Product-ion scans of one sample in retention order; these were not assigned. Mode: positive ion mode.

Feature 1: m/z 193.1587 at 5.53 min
193.1587:100
109.0651:87
135.1168:80
175.1481:76
107.0858:45
123.1169:40
69.0705:40
93.0703:39
119.0857:35
133.1012:35
95.0495:34
71.0497:33
95.0859:33
109.1014:32

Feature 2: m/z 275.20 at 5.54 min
133.1012:100
275.2005:99
119.0857:87
105.0701:85
147.1167:67
81.0703:63
91.0546:53
95.0860:47
93.0703:47
107.0856:39
145.1012:36
67.0548:34
69.0705:33
159.1168:33

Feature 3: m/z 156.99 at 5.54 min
115.9642:100
74.9380:28
125.0026:24
133.9746:24
106.9922:14
92.9485:11
97.0079:7

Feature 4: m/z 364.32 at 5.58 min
81.0703:100
305.2470:92
93.0702:81
95.0858:76
67.0548:70
216.0652:67
107.0857:57
121.1012:55
69.0704:45
79.0547:45
55.0549:36
109.1013:36
83.0859:26
135.1167:22

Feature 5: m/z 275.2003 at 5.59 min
133.1011:100
275.2001:93
105.0701:90
149.0959:84
119.0856:81
147.1167:77
107.0857:56
93.0702:51
79.0547:49
67.0548:48
81.0703:47
91.0545:45
55.0549:37
109.1013:36

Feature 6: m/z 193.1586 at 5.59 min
109.0649:100
193.1584:90
175.1480:67
135.1168:66
107.0858:41
119.0856:35
133.1011:34
123.1169:31
95.0495:30
93.0702:29
137.0961:27
69.0705:26
109.1014:25
95.0859:25

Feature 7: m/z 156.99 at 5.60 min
115.9642:100
74.9381:29
125.0026:23
133.9746:23
106.9922:14
92.9484:11
97.0079:7

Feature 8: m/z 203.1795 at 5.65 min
203.1791:100
147.1166:92
95.0858:58
109.1013:48
133.1010:41
107.0857:36
105.0700:35
119.0855:33
81.0703:33
161.1322:28
121.1011:26
84.9600:22
188.0829:19
69.0705:14

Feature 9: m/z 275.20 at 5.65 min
275.2001:100
133.1011:99
119.0856:83
105.0701:82
147.1164:65
93.0701:46
91.0545:40
107.0857:37
81.0703:36
79.0547:33
95.0857:32
67.0548:31
145.1008:29
121.1013:26

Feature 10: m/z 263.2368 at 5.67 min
81.0703:100
95.0858:96
109.1013:61
67.0548:60
133.1011:42
93.0701:37
121.1012:33
123.1167:33
147.1165:32
119.0857:29
263.2367:26
69.0704:26
107.0856:25
83.0859:22

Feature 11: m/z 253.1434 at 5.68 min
235.1324:100
207.1377:24
203.1063:22
253.1426:18
175.1113:17
193.1218:13
236.1359:11
57.0341:8
188.0830:7
81.0703:7
95.0859:7
157.1012:7
220.1089:6
165.0909:6

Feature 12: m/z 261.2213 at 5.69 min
243.2104:100
93.0702:87
107.0857:79
121.1012:76
81.0703:73
95.0858:71
261.2212:65
135.1168:65
79.0547:52
67.0548:47
149.1323:46
145.1010:42
131.0855:40
161.1324:38

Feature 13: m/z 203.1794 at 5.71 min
203.1794:100
147.1167:66
95.0859:62
109.1015:43
107.0859:41
105.0702:34
133.1012:31
81.0704:28
119.0857:26
121.1013:22
161.1325:19
93.0702:14
84.9602:12
175.1481:11

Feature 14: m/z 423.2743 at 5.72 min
81.0704:100
95.0859:88
93.0703:80
67.0549:70
121.1013:67
119.0857:55
107.0858:53
81.0340:52
69.0341:47
133.1012:45
109.1014:45
79.0547:43
135.1168:42
147.1168:40

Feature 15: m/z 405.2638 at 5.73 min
81.0704:100
95.0859:93
93.0703:81
67.0549:72
119.0857:68
107.0858:67
159.1167:66
133.1013:65
131.0856:60
145.1012:56
105.0702:56
109.1015:54
121.1014:53
135.1169:52

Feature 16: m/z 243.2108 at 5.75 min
243.2105:100
161.1323:40
173.1323:34
147.1167:28
187.1479:26
145.1010:25
133.1011:24
159.1167:24
131.0854:22
121.1012:21
95.0858:19
109.1014:19
81.0703:18
119.0856:17

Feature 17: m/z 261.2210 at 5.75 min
93.0702:100
121.1012:96
107.0857:93
135.1167:84
261.2210:80
81.0703:72
149.1324:71
95.0858:70
243.2106:67
163.1479:54
67.0548:53
79.0547:52
109.1012:35
147.1167:34

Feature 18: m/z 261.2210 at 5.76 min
93.0702:100
121.1013:84
81.0703:84
107.0857:83
95.0858:73
135.1167:67
149.1324:56
79.0547:55
67.0548:52
261.2210:48
243.2105:43
163.1480:42
109.1013:35
133.1012:27

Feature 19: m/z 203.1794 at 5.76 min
147.1167:100
203.1792:99
95.0859:54
81.0703:47
105.0701:46
109.1014:40
133.1011:37
119.0856:35
107.0858:28
161.1323:25
121.1012:21
93.0702:13
123.1171:11
69.0704:11

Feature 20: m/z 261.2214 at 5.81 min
93.0702:100
121.1012:81
107.0857:78
81.0703:74
135.1168:74
261.2209:64
149.1323:61
95.0858:55
243.2107:52
79.0547:51
163.1478:43
67.0548:42
147.1168:41
145.1011:32

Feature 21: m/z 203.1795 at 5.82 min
147.1167:100
203.1792:95
105.0701:87
95.0858:50
133.1011:49
109.1013:46
119.0856:42
161.1323:34
81.0704:26
107.0857:23
175.1480:22
121.1012:20
69.0704:14
91.0546:12

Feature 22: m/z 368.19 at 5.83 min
216.0653:100
217.0686:67
151.1116:22
152.1149:20
218.0707:10
109.0649:5

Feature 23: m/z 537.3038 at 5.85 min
537.3033:100
109.1010:4
81.0704:4
123.1167:3
95.0859:3
119.0857:3
55.0550:3
133.1017:2
114.0921:2
121.1013:2
203.1425:2
107.0855:2
57.0339:2
93.0699:2

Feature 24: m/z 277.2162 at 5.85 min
93.0702:100
135.1168:81
107.0858:74
121.1013:65
81.0704:51
79.0547:47
95.0859:40
67.0548:34
71.0861:33
277.2162:27
149.1324:25
69.0705:19
109.1014:18
99.0809:17

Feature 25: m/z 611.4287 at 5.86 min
317.2087:100
335.2066:70
353.2178:22
318.2112:9
336.2066:8
67.0545:4

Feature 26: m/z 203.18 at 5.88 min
203.1792:100
147.1166:96
95.0858:62
109.1013:46
105.0701:44
133.1011:36
119.0855:35
121.1012:27
107.0857:26
81.0703:25
161.1322:24
93.0702:14
69.0704:12
123.1168:10

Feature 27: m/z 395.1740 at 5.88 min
98.0967:100
311.1169:55
182.1537:15
312.1200:4

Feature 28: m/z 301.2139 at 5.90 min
301.2134:100
69.0703:11
107.0857:9
95.0859:9
104.0706:8
145.1017:8
159.1166:8
233.0445:7
105.0703:7
241.1018:6
120.1134:5

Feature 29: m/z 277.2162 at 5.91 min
93.0702:100
135.1167:69
107.0857:68
121.1012:62
81.0703:50
79.0547:47
95.0858:41
67.0548:33
149.1324:28
69.0704:27
277.2156:22
119.0856:21
83.0860:20
109.1013:20

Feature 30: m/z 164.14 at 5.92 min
164.1431:100
113.9638:54
72.9376:16
131.9741:16
90.9481:6
107.0857:5
81.0704:2
100.0245:2

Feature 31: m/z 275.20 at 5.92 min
191.1428:100
275.1999:27
119.0856:22
135.0804:20
133.1012:20
111.0806:19
147.1168:18
171.1167:18
105.0700:16
95.0859:14
159.1167:13
121.1011:12
69.0703:11
131.0856:11

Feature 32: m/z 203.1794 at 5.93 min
147.1166:100
203.1792:96
105.0700:65
95.0858:51
109.1013:47
133.1011:43
119.0856:41
81.0703:30
161.1322:26
107.0857:26
121.1012:21
69.0704:14
175.1477:13
93.0702:13

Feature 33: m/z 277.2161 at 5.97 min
93.0703:100
81.0704:87
67.0548:84
81.0340:72
107.0858:71
69.0705:69
95.0495:67
79.0548:63
277.2161:50
95.0859:41
121.1012:38
151.1116:36
55.0549:36
133.1012:36

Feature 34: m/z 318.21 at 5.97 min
318.2100:100
60.0449:16
106.0863:15
199.1324:11
88.0760:10
105.0705:9
109.1013:9
109.0656:8
189.9271:8
168.0896:7
198.8978:6
54.0457:6

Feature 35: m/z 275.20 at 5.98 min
191.1429:100
133.1012:30
119.0856:30
147.1168:29
275.2003:29
105.0701:29
111.0806:29
64.0249:24
135.0804:23
91.0545:20
81.0704:18
93.0703:18
95.0858:17
107.0858:16

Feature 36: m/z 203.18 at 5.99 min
147.1165:100
203.1791:91
119.0855:53
109.1013:48
105.0700:47
133.1010:47
95.0858:46
81.0703:35
161.1322:25
121.1012:22
107.0856:22
69.0704:17
123.1168:16
93.0702:13

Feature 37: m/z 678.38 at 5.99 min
515.3184:100
678.3745:64
516.3221:41
347.0941:5

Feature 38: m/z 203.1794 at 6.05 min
203.1792:100
147.1166:87
95.0858:59
109.1013:52
119.0856:45
105.0701:45
133.1011:44
81.0703:32
107.0857:31
161.1321:24
121.1012:20
93.0702:17
69.0704:15
123.1169:14

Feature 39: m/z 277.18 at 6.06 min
137.0596:100
93.0702:66
81.0703:41
107.0857:39
79.0547:36
121.1012:29
135.1168:27
69.0704:24
67.0548:24
95.0858:23
109.1013:17
105.0701:16
149.1323:15
55.0549:15

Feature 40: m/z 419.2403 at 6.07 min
317.1719:100
137.0595:15
318.1752:14
335.1839:7

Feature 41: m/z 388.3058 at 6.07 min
132.0654:100
86.0604:46
58.0658:13
102.0551:7
130.0499:4
104.0709:4

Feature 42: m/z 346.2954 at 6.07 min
60.0450:100
282.2787:68
81.0703:43
95.0858:41
93.0702:27
265.2515:27
121.1012:26
67.0548:26
264.2682:24
86.0604:23
79.0546:22
109.1014:21
83.0860:20
69.0704:20

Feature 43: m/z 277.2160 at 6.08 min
137.0596:100
93.0702:31
81.0703:22
107.0857:22
135.1167:17
121.1012:17
79.0547:17
67.0548:12
95.0858:12
69.0704:11
111.0442:11
147.1166:9
277.2159:9
133.1011:8

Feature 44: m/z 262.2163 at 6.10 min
262.2163:100
147.1167:62
109.1014:56
161.1323:52
95.0859:51
119.0856:50
93.0702:43
105.0701:41
107.0858:31
133.1011:30
121.1012:30
203.1794:30
81.0704:27
123.1168:25

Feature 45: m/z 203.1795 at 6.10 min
203.1793:100
147.1167:73
95.0858:71
109.1013:57
133.1011:52
119.0856:49
105.0701:34
161.1322:33
81.0703:28
107.0857:28
121.1012:22
175.1479:15
69.0704:11
93.0701:11

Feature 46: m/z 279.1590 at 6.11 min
149.0231:100
81.0703:27
95.0858:22
67.0548:16
109.1014:12
57.0706:12
93.0702:8
69.0704:7
121.1013:7
107.0856:6
83.0859:6
147.1163:5
135.1168:5
79.0548:5

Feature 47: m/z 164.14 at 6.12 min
164.1431:100
113.9638:56
131.9741:16
72.9376:14
90.9481:6
107.0857:4
121.1009:3
81.0704:2

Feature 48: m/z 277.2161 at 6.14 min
93.0702:100
137.0596:62
107.0856:58
81.0703:51
79.0547:50
135.1167:49
121.1011:44
95.0858:33
69.0704:33
67.0548:27
105.0701:26
147.1167:21
133.1012:20
149.1324:20

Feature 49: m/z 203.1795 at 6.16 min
203.1792:100
147.1167:71
95.0859:59
109.1013:44
133.1011:38
119.0856:36
107.0858:33
105.0701:27
81.0703:27
161.1323:25
121.1012:21
93.0702:13
175.1479:11
123.1168:10

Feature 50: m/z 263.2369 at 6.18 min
81.0704:100
95.0859:93
109.1014:65
67.0548:61
121.1014:30
123.1170:25
93.0703:23
245.2263:23
133.1012:22
263.2390:21
147.1167:21
107.0858:20
83.0860:20
69.0705:19

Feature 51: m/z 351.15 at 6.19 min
205.0003:100
157.0156:99
169.0156:58
241.0367:56
219.0156:53
131.0001:46
183.0312:44
155.0000:44
195.0310:35
140.9843:33
173.0104:32
167.0363:25
166.9999:24
177.0203:23

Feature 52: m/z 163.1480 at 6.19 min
107.0857:100
163.1479:96
81.0703:43
93.0702:33
121.1012:31
113.9638:25
95.0858:23
135.1167:14
69.0704:13
79.0547:9
83.0859:9
84.9601:6
72.9376:6
131.9743:6

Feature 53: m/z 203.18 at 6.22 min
203.1795:100
95.0860:54
147.1169:42
109.1015:41
107.0859:34
133.1013:23
119.0857:23
105.0703:20
81.0704:18
161.1324:18
121.1013:16
93.0704:15
175.1484:11
123.1167:8

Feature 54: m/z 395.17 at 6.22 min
98.0968:100
311.1173:59
182.1541:18
189.0058:9
312.1195:6
99.0999:5

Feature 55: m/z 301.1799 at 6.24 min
165.0910:100
203.1066:80
109.1014:41
149.0961:39
221.1172:33
81.0703:31
301.1793:29
283.1693:20
204.1098:12
191.0697:11
193.0863:9
121.1012:9
245.1537:9
269.1545:9

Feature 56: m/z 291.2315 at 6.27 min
93.0701:100
135.1167:85
121.1012:72
107.0857:71
79.0547:58
81.0703:53
149.1323:49
95.0858:45
67.0547:32
69.0704:22
119.0855:21
133.1011:19
109.1014:18
105.0702:17

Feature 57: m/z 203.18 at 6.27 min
203.1793:100
147.1167:60
95.0859:50
109.1014:37
107.0858:31
119.0857:25
105.0701:25
133.1011:24
161.1324:20
81.0704:18
121.1013:18
93.0702:12
175.1480:11
69.0705:8

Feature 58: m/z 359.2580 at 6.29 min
187.1116:100
97.1015:69
159.1167:65
107.0856:45
189.1275:43
123.0804:43
175.1118:41
83.0860:39
119.0856:38
69.0705:37
149.0960:37
55.0550:35
219.1378:34
133.1012:29

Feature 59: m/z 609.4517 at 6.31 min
81.0703:100
95.0859:94
197.1323:72
93.0701:71
67.0548:66
183.1168:62
119.0856:57
109.1013:56
145.1010:55
133.1010:54
171.1166:52
121.1013:52
107.0856:51
159.1168:50

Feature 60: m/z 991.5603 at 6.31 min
697.3400:100
535.2877:33
991.5588:31
405.1365:20
698.3440:18
347.0954:15
829.5058:13
769.3629:7
536.2950:5
365.1064:4
85.0288:4
91.0395:4

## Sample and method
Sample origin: Euphorbiaceae
Instrument: Q-Exactive Plus
Preparation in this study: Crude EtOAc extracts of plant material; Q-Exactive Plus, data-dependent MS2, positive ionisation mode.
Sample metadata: material: plant crude extract; method: Q-Exactive Plus, ddMS2, positive mode; setting: New Caledonia; extract: ethyl acetate
Study: New Caledonian Euphorbiaceae part1
